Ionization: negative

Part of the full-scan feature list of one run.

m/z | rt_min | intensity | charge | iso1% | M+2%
440.963 | 4.90 | 1.2e2 | - | - | -
728.068 | 4.90 | 1.2e2 | - | - | -
1355.285 | 4.90 | 1.0e2 | 1 | 87 | -
180.074 | 4.90 | 9.9e1 | - | - | -
677.127 | 4.91 | 5.7e3 | 1 | 34 | -
730.050 | 4.91 | 5.4e2 | - | - | -
401.124 | 4.91 | 3.6e2 | 1 | 26 | -
695.146 | 4.91 | 1.8e2 | 1 | 44 | -
1070.128 | 4.91 | 1.4e2 | - | - | -
665.127 | 4.91 | 1.4e2 | - | - | -
178.063 | 4.91 | 1.4e2 | - | - | -
440.970 | 4.91 | 1.3e2 | - | - | -
166.061 | 4.91 | 1.1e2 | - | - | -
649.175 | 4.91 | 9.8e1 | - | - | -
445.113 | 4.92 | 2.5e2 | 1 | 24 | -
436.966 | 4.92 | 1.8e2 | - | - | -
1071.136 | 4.92 | 1.6e2 | 1 | 81 | -
743.077 | 4.92 | 1.5e2 | - | - | -
207.030 | 4.92 | 1.1e2 | - | - | -
731.056 | 4.94 | 4.1e2 | - | - | -
394.983 | 4.95 | 1.4e2 | - | - | -
702.110 | 4.97 | 1.2e2 | - | - | -
701.120 | 4.98 | 2.7e2 | - | - | -
717.094 | 4.98 | 1.7e2 | - | - | -
526.005 | 4.98 | 1.3e2 | - | - | -
392.977 | 4.98 | 1.3e2 | - | - | -
420.989 | 4.98 | 1.0e2 | - | - | -
737.076 | 4.98 | 9.9e1 | - | - | -
465.935 | 4.98 | 9.8e1 | - | - | -
133.011 | 4.99 | 1.5e3 | - | - | -
164.039 | 4.99 | 9.5e2 | - | - | -
735.071 | 4.99 | 3.2e2 | - | - | -
463.937 | 4.99 | 1.5e2 | - | - | -
533.172 | 4.99 | 1.3e2 | - | - | -
743.069 | 4.99 | 1.1e2 | - | - | -
357.132 | 5.07 | 2.7e2 | - | - | -
519.185 | 5.07 | 1.1e2 | - | - | -
498.159 | 5.07 | 9.8e1 | - | - | -
207.028 | 5.11 | 2.5e2 | 1 | 21 | -
119.048 | 5.11 | 1.2e2 | - | - | -
591.169 | 5.13 | 1.0e2 | - | - | -
257.129 | 5.15 | 9.1e1 | - | - | -
121.029 | 5.25 | 1.2e2 | - | - | -
500.158 | 5.27 | 9.0e1 | - | - | -
462.075 | 5.28 | 3.5e3 | - | - | -
463.090 | 5.28 | 9.2e2 | - | - | -
464.086 | 5.28 | 8.5e2 | - | - | -
501.159 | 5.28 | 1.1e2 | - | - | -
478.084 | 5.29 | 8.5e2 | 1 | 21 | 19
465.096 | 5.29 | 1.8e2 | - | - | -
561.013 | 5.29 | 1.0e2 | - | - | -
223.061 | 5.32 | 1.2e2 | - | - | -
419.135 | 5.33 | 1.4e2 | - | - | -
500.154 | 5.41 | 1.5e2 | 1 | 42 | -
223.065 | 5.43 | 1.5e2 | - | - | -
591.163 | 5.44 | 3.0e3 | 1 | 31 | -
691.092 | 5.44 | 1.4e2 | 1 | 40 | 46
690.089 | 5.45 | 1.0e2 | - | - | -
492.098 | 5.70 | 1.0e2 | 1 | 25 | -
492.107 | 5.71 | 1.1e2 | - | - | -
508.099 | 5.73 | 1.3e2 | - | - | -
591.167 | 5.75 | 1.1e3 | 1 | 30 | 9
592.170 | 5.76 | 3.4e2 | - | - | -
807.308 | 5.77 | 1.1e2 | 1 | 64 | -
519.315 | 5.94 | 9.0e1 | 1 | 43 | -
835.338 | 5.96 | 9.3e1 | 1 | 46 | -
476.073 | 5.99 | 4.8e3 | - | - | -
478.099 | 5.99 | 2.4e3 | - | - | -
575.024 | 5.99 | 3.3e2 | 1 | 35 | -
953.223 | 5.99 | 1.7e2 | - | - | -
556.059 | 5.99 | 9.1e1 | - | - | -
477.096 | 6.00 | 2.3e3 | - | - | -
479.113 | 6.00 | 3.6e2 | - | - | -
480.108 | 6.00 | 1.9e2 | - | - | -
1006.141 | 6.00 | 1.5e2 | 1 | 39 | 39
492.097 | 6.01 | 1.4e3 | 1 | 22 | -
480.102 | 6.03 | 1.5e2 | - | - | -
494.100 | 6.04 | 2.6e2 | - | - | -
821.323 | 6.21 | 1.1e2 | - | - | -
519.317 | 6.30 | 1.1e2 | - | - | -
641.109 | 6.37 | 9.3e1 | - | - | -
640.106 | 6.38 | 1.0e2 | - | - | -
530.084 | 8.93 | 2.7e2 | 1 | 30 | -
116.927 | 10.19 | 1.2e2 | - | - | -
265.148 | 11.70 | 9.0e1 | - | - | -
485.278 | 12.97 | 9.1e1 | - | - | -
485.286 | 13.03 | 9.1e1 | 1 | 39 | -
172.832 | 13.12 | 9.0e1 | - | - | -
263.167 | 13.19 | 1.1e2 | - | - | -
170.834 | 13.83 | 1.3e2 | - | - | -
170.834 | 14.22 | 1.1e2 | - | - | -
172.832 | 14.25 | 1.0e2 | - | - | -
655.420 | 14.63 | 1.1e2 | - | - | -
170.834 | 14.81 | 1.0e2 | - | - | -
395.259 | 15.23 | 1.3e2 | 1 | 30 | -
116.924 | 15.29 | 3.1e2 | - | - | -
405.268 | 15.33 | 1.1e2 | - | - | -
627.443 | 15.52 | 9.7e1 | 1 | 51 | -
901.675 | 15.60 | 1.0e2 | - | - | -
902.674 | 15.75 | 9.2e1 | - | - | -
